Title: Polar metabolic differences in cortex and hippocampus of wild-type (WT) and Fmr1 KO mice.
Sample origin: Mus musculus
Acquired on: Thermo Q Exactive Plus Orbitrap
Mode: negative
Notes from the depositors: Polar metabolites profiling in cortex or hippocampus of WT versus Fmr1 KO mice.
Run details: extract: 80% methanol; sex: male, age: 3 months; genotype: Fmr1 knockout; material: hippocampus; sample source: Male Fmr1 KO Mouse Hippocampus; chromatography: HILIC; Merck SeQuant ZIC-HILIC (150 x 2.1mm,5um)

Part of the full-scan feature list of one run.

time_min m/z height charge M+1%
15.50 131.035 6.8e4 - -
15.50 99.019 3.9e4 - -
15.50 198.078 3.3e4 - -
15.50 164.046 3.2e4 - -
15.57 78.958 1.8e5 - -
15.57 146.045 5.9e4 - -
15.57 130.050 3.7e4 - -
15.64 129.091 2.4e5 - -
15.64 83.024 2.3e5 - -
15.64 145.051 2.1e5 - -
15.64 122.035 2.1e5 - -
15.64 121.040 1.9e5 - -
15.64 91.029 1.6e5 - -
15.64 131.035 1.6e5 - -
15.64 134.035 1.5e5 - -
15.64 92.024 1.1e5 - -
15.64 130.040 1.1e5 - -
15.64 189.078 9.0e4 - -
15.64 150.066 8.8e4 - -
15.64 107.024 8.6e4 - -
15.64 162.066 8.5e4 - -
15.64 124.051 7.5e4 - -
15.64 149.046 7.4e4 - -
15.64 125.035 6.6e4 - -
15.64 93.008 6.3e4 - -
15.64 110.035 6.3e4 - -
15.64 119.024 6.2e4 - -
15.64 133.040 5.3e4 - -
15.64 146.071 5.3e4 - -
15.64 172.062 5.1e4 - -
15.64 177.077 5.1e4 - -
15.64 99.019 5.0e4 - -
15.64 139.050 4.5e4 - -
15.64 164.046 4.5e4 - -
15.64 144.056 4.5e4 - -
15.64 202.073 4.4e4 - -
15.64 116.024 4.1e4 - -
15.64 198.078 3.9e4 - -
15.64 216.089 3.9e4 - -
15.64 166.065 3.7e4 - -
